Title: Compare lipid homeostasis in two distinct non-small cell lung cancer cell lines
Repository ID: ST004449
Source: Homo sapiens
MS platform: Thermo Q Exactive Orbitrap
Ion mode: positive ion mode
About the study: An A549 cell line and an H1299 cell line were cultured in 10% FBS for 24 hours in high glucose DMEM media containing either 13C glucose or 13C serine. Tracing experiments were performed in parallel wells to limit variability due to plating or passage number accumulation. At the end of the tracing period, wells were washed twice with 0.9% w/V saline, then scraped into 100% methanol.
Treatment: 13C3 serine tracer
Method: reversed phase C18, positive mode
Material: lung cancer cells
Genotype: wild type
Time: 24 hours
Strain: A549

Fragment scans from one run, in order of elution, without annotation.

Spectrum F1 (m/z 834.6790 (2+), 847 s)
Ion m/z | RelativeIntensity
--- | ---
58.0380 | 0.01
114.1147 | 0.01
115.6173 | 0.01
120.5093 | 0.01
135.1756 | 0.01
135.5493 | 0.01
179.9820 | 0.01
184.0734 | 0.05
192.7800 | 0.01
214.8545 | 0.01
272.7400 | 0.02
356.0637 | 0.02
373.3689 | 0.01
443.3571 | 0.02
456.8050 | 0.01
461.6775 | 0.01
522.7095 | 0.01
656.5193 | 0.02
834.6777 | 1.00

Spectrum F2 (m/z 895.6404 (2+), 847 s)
Ion m/z | RelativeIntensity
--- | ---
66.6348 | 0.06
67.8094 | 0.05
78.7785 | 0.06
86.0965 | 0.34
97.7925 | 0.05
104.1076 | 0.08
140.5219 | 0.06
146.9817 | 0.39
179.4127 | 0.07
184.0731 | 1.00
185.0771 | 0.11
232.4064 | 0.07
303.2931 | 0.06
410.2595 | 0.07
438.1349 | 0.08
523.8312 | 0.09
654.6146 | 0.97
778.6109 | 0.65
837.6776 | 0.16

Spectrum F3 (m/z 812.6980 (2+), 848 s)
Ion m/z | RelativeIntensity
--- | ---
252.2675 | 0.09
264.2681 | 1.00
282.2795 | 0.12

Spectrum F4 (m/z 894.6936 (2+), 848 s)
Ion m/z | RelativeIntensity
--- | ---
86.0963 | 0.11
125.0001 | 0.04
184.0732 | 1.00

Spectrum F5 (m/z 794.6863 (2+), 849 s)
Ion m/z | RelativeIntensity
--- | ---
81.0696 | 0.06
91.9907 | 0.06
95.0852 | 0.09
252.2681 | 0.07
264.2680 | 1.00
282.2786 | 0.08
606.5511 | 0.16

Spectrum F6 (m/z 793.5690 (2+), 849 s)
Ion m/z | RelativeIntensity
--- | ---
57.0701 | 0.18
60.3174 | 0.08
67.0542 | 0.11
69.0698 | 0.15
71.0855 | 0.25
77.4979 | 0.07
81.0697 | 0.18
83.0855 | 0.19
85.1010 | 0.13
88.8632 | 0.07
91.9988 | 0.14
95.0853 | 0.25
97.1012 | 0.10
103.0055 | 0.08
107.6528 | 0.07
109.1007 | 0.13
121.1006 | 0.10
123.1159 | 0.10
135.1165 | 0.10
148.7787 | 0.08
265.2525 | 0.12
341.3066 | 0.09
456.4594 | 0.10
605.5488 | 1.00
657.2988 | 0.08
709.8245 | 0.08
779.1144 | 0.10

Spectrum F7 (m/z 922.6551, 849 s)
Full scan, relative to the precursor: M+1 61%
Ion m/z | RelativeIntensity
--- | ---
86.0961 | 0.47
88.0465 | 0.06
91.9902 | 0.09
146.9814 | 0.54
654.6138 | 1.00
656.6189 | 0.20
657.6232 | 0.70
659.9124 | 0.09
695.6880 | 0.08
778.5994 | 0.59
781.6165 | 0.57
823.2880 | 0.11
837.6805 | 0.26
840.6828 | 0.16

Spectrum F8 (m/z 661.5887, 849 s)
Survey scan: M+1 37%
Ion m/z | RelativeIntensity
--- | ---
55.0160 | 0.09
67.9675 | 0.09
95.0854 | 0.13
111.9339 | 0.10
153.0026 | 0.15
155.0190 | 0.18
171.0137 | 1.00
172.0139 | 0.27
391.3059 | 0.14
392.3077 | 0.27
644.5875 | 0.27

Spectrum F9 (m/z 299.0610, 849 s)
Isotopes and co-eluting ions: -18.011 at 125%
Ion m/z | RelativeIntensity
--- | ---
73.0467 | 0.09
84.0654 | 0.05
91.0572 | 0.13
118.0864 | 0.06
174.1001 | 0.06
214.9211 | 0.07
227.0406 | 0.11
259.0611 | 0.07
268.9966 | 0.15
283.0492 | 0.40
285.0275 | 1.00
299.0612 | 0.29

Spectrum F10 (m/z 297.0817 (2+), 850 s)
Ion m/z | RelativeIntensity
--- | ---
281.0501 | 0.11
283.0298 | 0.18
299.0609 | 1.00

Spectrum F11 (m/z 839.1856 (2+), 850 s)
Ion m/z | RelativeIntensity
--- | ---
71.0662 | 0.04
86.0963 | 0.65
87.0995 | 0.05
146.9816 | 0.78
215.4952 | 0.05
264.2671 | 0.06
558.3464 | 0.04
573.8167 | 0.04
616.6249 | 0.05
654.6114 | 0.14
655.5146 | 0.07
655.6183 | 1.00
656.6205 | 0.87
768.5692 | 0.04
779.6064 | 0.32
780.6146 | 0.34

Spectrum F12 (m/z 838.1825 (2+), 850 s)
Ion m/z | RelativeIntensity
--- | ---
71.0729 | 0.04
86.0963 | 0.50
91.9907 | 0.05
146.9814 | 0.58
614.6260 | 0.05
654.6152 | 1.00
655.6171 | 0.51
778.6086 | 0.33
779.6069 | 0.21

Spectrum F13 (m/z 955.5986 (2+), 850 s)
Ion m/z | RelativeIntensity
--- | ---
76.0260 | 0.16
77.2946 | 0.15
86.0962 | 0.51
90.9398 | 0.16
108.0297 | 0.17
117.6532 | 0.23
132.5109 | 0.19
146.9814 | 0.59
174.5264 | 0.19
197.3556 | 0.19
215.3860 | 0.26
215.4771 | 0.20
370.8608 | 0.21
436.7266 | 0.20
601.9035 | 0.23
654.6140 | 0.73
656.6194 | 1.00
778.6001 | 0.71
780.6100 | 0.65
785.2562 | 0.22
787.8686 | 0.21
829.4834 | 0.24

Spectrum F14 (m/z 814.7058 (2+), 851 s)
Ion m/z | RelativeIntensity
--- | ---
81.0694 | 0.05
86.0966 | 0.08
91.9916 | 0.09
103.3916 | 0.04
184.0730 | 1.00
253.2720 | 0.09
264.2682 | 0.07
265.2712 | 0.07
266.2744 | 0.97
284.2841 | 0.09

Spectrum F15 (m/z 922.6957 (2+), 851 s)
Ion m/z | RelativeIntensity
--- | ---
77.4785 | 0.09
79.9942 | 0.10
84.7427 | 0.09
86.0963 | 0.65
87.9049 | 0.09
93.8559 | 0.09
97.5826 | 0.09
146.9814 | 0.55
172.2844 | 0.09
184.0734 | 0.10
215.2044 | 0.09
280.9982 | 0.10
364.8803 | 0.11
654.6136 | 1.00
656.6201 | 0.18
657.6223 | 0.74
763.5511 | 0.13
778.6070 | 0.99
780.6075 | 0.17
781.6117 | 0.67
837.6810 | 0.22
840.6797 | 0.17

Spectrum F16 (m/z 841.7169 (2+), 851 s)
Ion m/z | RelativeIntensity
--- | ---
86.0962 | 0.17
146.9815 | 0.09
184.0730 | 1.00
657.6248 | 0.05
658.6273 | 0.20
782.6188 | 0.09

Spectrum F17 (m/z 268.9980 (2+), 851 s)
Ion m/z | RelativeIntensity
--- | ---
104.9921 | 1.00
186.9952 | 0.07

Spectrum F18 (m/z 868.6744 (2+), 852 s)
Ion m/z | RelativeIntensity
--- | ---
124.9991 | 0.05
146.9815 | 0.05
184.0731 | 1.00
654.6144 | 0.15
655.6198 | 0.11
656.6215 | 0.25
657.6280 | 0.08
685.6274 | 0.08
778.6101 | 0.08
779.6178 | 0.10
780.6195 | 0.15
781.6192 | 0.07
837.6804 | 0.08
838.6887 | 0.05
839.6900 | 0.09
1087.6365 | 0.06

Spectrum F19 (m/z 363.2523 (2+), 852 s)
Ion m/z | RelativeIntensity
--- | ---
57.0700 | 0.91
149.0231 | 1.00

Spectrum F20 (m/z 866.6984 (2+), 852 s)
Ion m/z | RelativeIntensity
--- | ---
70.7749 | 0.17
85.1006 | 0.19
86.0962 | 0.56
86.8461 | 0.17
91.9977 | 0.42
92.9582 | 0.21
130.3265 | 0.20
146.9813 | 0.49
166.9459 | 0.19
184.0728 | 0.29
654.6093 | 0.30
683.6415 | 0.92
794.2434 | 0.24
807.6275 | 0.46
866.6985 | 1.00

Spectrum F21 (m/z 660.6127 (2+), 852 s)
Ion m/z | RelativeIntensity
--- | ---
57.0646 | 0.04
68.1553 | 0.04
73.0101 | 0.04
103.9011 | 0.04
105.9610 | 0.05
129.1408 | 0.04
153.0033 | 0.15
155.0186 | 0.17
171.0135 | 1.00
174.0827 | 0.05
174.5853 | 0.05
199.9126 | 0.05
266.2736 | 0.08
355.3518 | 0.06
391.3040 | 0.29
643.5905 | 0.27

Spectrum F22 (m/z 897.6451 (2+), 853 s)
Ion m/z | RelativeIntensity
--- | ---
71.0728 | 0.06
86.0962 | 0.47
120.5068 | 0.05
131.0842 | 0.05
146.9814 | 0.52
202.8714 | 0.05
211.0079 | 0.07
253.7029 | 0.05
273.1032 | 0.06
483.9908 | 0.06
550.8414 | 0.06
551.3425 | 0.05
654.6142 | 0.45
655.6160 | 0.14
656.6208 | 1.00
778.6012 | 0.29
780.6152 | 0.63
839.6814 | 0.23
860.9960 | 0.07

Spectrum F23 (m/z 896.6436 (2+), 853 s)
Ion m/z | RelativeIntensity
--- | ---
68.8539 | 0.07
68.9113 | 0.07
86.0962 | 0.60
98.9406 | 0.07
108.9461 | 0.07
146.9817 | 0.45
149.7732 | 0.08
174.1254 | 0.09
184.0731 | 0.58
215.5202 | 0.08
355.2076 | 0.09
654.6103 | 0.35
655.6185 | 1.00
778.6005 | 0.14
779.6078 | 0.66
838.6804 | 0.23
875.8909 | 0.09

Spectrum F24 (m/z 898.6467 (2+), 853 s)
Ion m/z | RelativeIntensity
--- | ---
86.0963 | 0.71
103.1231 | 0.17
103.2704 | 0.18
139.2948 | 0.16
143.7474 | 0.21
144.2122 | 0.19
146.9814 | 0.88
151.7763 | 0.15
167.1215 | 0.17
370.8147 | 0.18
490.5261 | 0.22
555.2053 | 0.19
584.1562 | 0.20
654.6120 | 0.31
655.6196 | 0.87
656.6198 | 0.40
657.6190 | 1.00
779.6108 | 0.43
780.6042 | 0.34
781.6109 | 0.60
813.9436 | 0.20
840.6860 | 0.40

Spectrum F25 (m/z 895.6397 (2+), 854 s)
Ion m/z | RelativeIntensity
--- | ---
76.6916 | 0.05
86.0963 | 0.43
112.5732 | 0.05
146.9813 | 0.26
169.6747 | 0.05
184.0731 | 0.98
185.0762 | 0.08
387.5888 | 0.05
412.2039 | 0.06
563.8524 | 0.05
586.1645 | 0.06
614.6196 | 0.08
654.6153 | 1.00
778.6052 | 0.59
837.6848 | 0.28
858.1168 | 0.06

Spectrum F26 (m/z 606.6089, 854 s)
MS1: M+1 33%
Ion m/z | RelativeIntensity
--- | ---
253.2713 | 0.09
265.2709 | 0.08
266.2746 | 1.00
284.2852 | 0.14

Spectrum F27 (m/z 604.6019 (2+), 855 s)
Ion m/z | RelativeIntensity
--- | ---
236.2366 | 0.11
252.2677 | 0.10
264.2679 | 1.00
282.2784 | 0.12

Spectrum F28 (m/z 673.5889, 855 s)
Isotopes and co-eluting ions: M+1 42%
Ion m/z | RelativeIntensity
--- | ---
101.1227 | 0.29
174.0878 | 0.29
271.8899 | 0.29
305.2444 | 1.00
356.0418 | 0.33
484.4139 | 0.39
673.5917 | 0.41

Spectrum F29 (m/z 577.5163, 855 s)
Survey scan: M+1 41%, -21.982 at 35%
Ion m/z | RelativeIntensity
--- | ---
50.0383 | 0.04
57.0699 | 0.09
69.0698 | 0.06
71.0852 | 0.07
81.0695 | 0.08
83.0853 | 0.08
89.8940 | 0.06
91.9918 | 0.10
95.0855 | 0.08
182.7986 | 0.05
556.8474 | 0.07
577.5153 | 1.00

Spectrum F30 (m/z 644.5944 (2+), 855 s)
Ion m/z | RelativeIntensity
--- | ---
60.3183 | 0.04
72.6041 | 0.04
84.3213 | 0.03
85.2327 | 0.04
96.1076 | 0.04
103.9626 | 0.04
126.3882 | 0.04
158.6400 | 0.04
206.8421 | 0.05
358.6096 | 0.05
601.1451 | 0.04
644.5947 | 1.00

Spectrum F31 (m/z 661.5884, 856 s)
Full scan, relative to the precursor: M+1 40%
Ion m/z | RelativeIntensity
--- | ---
73.0458 | 0.10
91.9918 | 0.18
153.0029 | 0.17
155.0182 | 0.12
171.0136 | 1.00
172.0141 | 0.23
190.9274 | 0.12
197.8428 | 0.11
293.2428 | 0.13
340.1366 | 0.12
369.3525 | 0.15
384.2004 | 0.14
391.3060 | 0.12
392.3062 | 0.21
527.6294 | 0.11
644.5892 | 0.22

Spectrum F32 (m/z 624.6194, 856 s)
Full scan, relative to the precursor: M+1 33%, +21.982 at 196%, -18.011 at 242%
Ion m/z | RelativeIntensity
--- | ---
253.2708 | 0.12
265.2715 | 0.08
266.2747 | 1.00
284.2856 | 0.10

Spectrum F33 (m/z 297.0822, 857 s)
Ion m/z | RelativeIntensity
--- | ---
73.0467 | 0.12
91.0572 | 0.18
225.0427 | 0.15
265.0196 | 0.06
266.9982 | 0.16
281.0501 | 0.55
283.0298 | 1.00

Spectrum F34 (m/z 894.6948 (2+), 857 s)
Ion m/z | RelativeIntensity
--- | ---
86.0963 | 0.12
184.0732 | 1.00

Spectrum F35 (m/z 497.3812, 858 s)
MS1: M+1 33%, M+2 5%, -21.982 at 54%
Ion m/z | RelativeIntensity
--- | ---
56.0657 | 0.36
57.9102 | 0.38
57.9131 | 0.36
69.0178 | 0.44
83.0838 | 0.41
96.0120 | 0.40
120.9907 | 0.47
497.3772 | 1.00

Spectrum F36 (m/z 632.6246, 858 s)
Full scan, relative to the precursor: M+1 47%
Ion m/z | RelativeIntensity
--- | ---
253.2714 | 0.13
265.2715 | 0.08
266.2747 | 1.00
284.2855 | 0.14

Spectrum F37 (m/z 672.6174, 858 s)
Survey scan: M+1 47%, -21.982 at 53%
Ion m/z | RelativeIntensity
--- | ---
50.8994 | 0.02
91.9975 | 0.06
95.0853 | 0.03
291.1899 | 0.03
485.3236 | 0.04
622.7460 | 0.03
672.6163 | 1.00

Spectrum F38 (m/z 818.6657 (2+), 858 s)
Ion m/z | RelativeIntensity
--- | ---
86.0963 | 0.08
184.0731 | 1.00
185.0767 | 0.12

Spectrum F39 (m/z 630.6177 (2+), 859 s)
Ion m/z | RelativeIntensity
--- | ---
252.2673 | 0.12
264.2679 | 1.00
282.2786 | 0.11

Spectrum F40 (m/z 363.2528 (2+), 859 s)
Ion m/z | RelativeIntensity
--- | ---
57.0700 | 0.93
99.1166 | 0.04
149.0232 | 1.00

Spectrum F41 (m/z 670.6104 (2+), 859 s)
Ion m/z | RelativeIntensity
--- | ---
52.8919 | 0.02
77.4150 | 0.03
77.5000 | 0.03
79.5716 | 0.02
80.4773 | 0.03
81.1413 | 0.03
89.0437 | 0.03
90.5184 | 0.03
96.3559 | 0.03
99.2229 | 0.03
99.3036 | 0.03
105.0702 | 0.07
108.2230 | 0.03
108.5923 | 0.03
118.5900 | 0.03
190.3714 | 0.03
213.1590 | 0.03
387.3467 | 0.05
391.3817 | 0.04
483.1144 | 0.04
590.7703 | 0.03
670.6098 | 1.00

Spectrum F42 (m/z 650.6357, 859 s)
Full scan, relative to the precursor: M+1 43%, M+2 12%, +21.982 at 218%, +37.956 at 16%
Ion m/z | RelativeIntensity
--- | ---
253.2716 | 0.08
265.2713 | 0.11
266.2746 | 1.00
284.2849 | 0.10

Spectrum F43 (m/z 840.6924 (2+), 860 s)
Ion m/z | RelativeIntensity
--- | ---
62.9618 | 0.07
65.4481 | 0.06
78.9962 | 0.09
86.0962 | 0.51
87.0999 | 0.10
91.8604 | 0.08
91.9915 | 0.19
95.0858 | 0.09
96.6929 | 0.11
97.1012 | 0.09
107.0001 | 0.07
130.1379 | 0.10
146.9817 | 0.83
184.0728 | 0.24
252.2146 | 0.08
330.7084 | 0.09
484.7757 | 0.13
606.5125 | 0.10
656.6187 | 0.18
657.6238 | 1.00
781.6154 | 0.29

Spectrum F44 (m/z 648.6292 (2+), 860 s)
Ion m/z | RelativeIntensity
--- | ---
252.2684 | 0.08
264.2680 | 1.00
282.2790 | 0.13

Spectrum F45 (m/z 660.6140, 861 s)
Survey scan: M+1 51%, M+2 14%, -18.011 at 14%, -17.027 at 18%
Ion m/z | RelativeIntensity
--- | ---
137.0091 | 0.05
153.0034 | 0.18
153.0705 | 0.04
155.0189 | 0.28
171.0137 | 1.00
188.8602 | 0.05
391.3044 | 0.36
407.2975 | 0.05
614.7821 | 0.04
614.8978 | 0.04
643.5898 | 0.28

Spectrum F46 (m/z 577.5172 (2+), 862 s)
Ion m/z | RelativeIntensity
--- | ---
53.7168 | 0.08
54.5561 | 0.10
55.2476 | 0.10
55.2590 | 0.10
55.7935 | 0.09
56.8717 | 0.10
57.0700 | 0.12
64.4137 | 0.10
73.8448 | 0.11
81.0696 | 0.15
93.0695 | 0.12
95.0855 | 0.17
95.3844 | 0.12
103.0211 | 0.15
105.7773 | 0.11
121.1930 | 0.13
272.7543 | 0.15
272.8832 | 0.12
301.9594 | 0.12
464.6436 | 0.14
577.5157 | 1.00

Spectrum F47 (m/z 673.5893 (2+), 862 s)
Ion m/z | RelativeIntensity
--- | ---
55.2190 | 0.39
68.1746 | 0.42
68.2450 | 0.48
69.8369 | 0.43
103.8143 | 0.44
109.1017 | 0.48
179.0226 | 0.48
225.2200 | 0.53
233.0752 | 0.52
250.1038 | 0.53
254.7744 | 0.51
305.2440 | 1.00
311.5201 | 0.49
348.2351 | 0.51
461.2446 | 0.60

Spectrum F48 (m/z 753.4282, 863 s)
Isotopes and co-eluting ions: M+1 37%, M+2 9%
Ion m/z | RelativeIntensity
--- | ---
57.0701 | 0.42
87.9455 | 0.43
91.9976 | 1.00
95.0853 | 0.61
99.9421 | 0.47
119.0263 | 0.44
196.2433 | 0.51
288.7685 | 0.49
297.3061 | 0.45
353.0757 | 0.47
698.5552 | 0.69
725.0187 | 0.55

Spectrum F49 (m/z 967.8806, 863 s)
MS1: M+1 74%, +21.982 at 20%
Ion m/z | RelativeIntensity
--- | ---
105.0696 | 0.44
183.8322 | 0.09
223.8007 | 0.08
303.8247 | 0.10
335.9763 | 0.08
355.2985 | 0.09
356.1569 | 0.09
384.3258 | 0.74
386.3411 | 1.00
401.3528 | 0.20
403.3665 | 0.27
704.7818 | 0.10
836.0485 | 0.09

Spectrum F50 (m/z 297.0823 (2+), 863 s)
Ion m/z | RelativeIntensity
--- | ---
281.0501 | 0.10
283.0298 | 0.18
299.0610 | 1.00

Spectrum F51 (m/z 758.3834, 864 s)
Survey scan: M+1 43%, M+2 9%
Ion m/z | RelativeIntensity
--- | ---
89.1252 | 0.25
91.1160 | 0.21
91.9984 | 0.54
144.0401 | 0.28
184.0733 | 1.00
636.5304 | 0.30
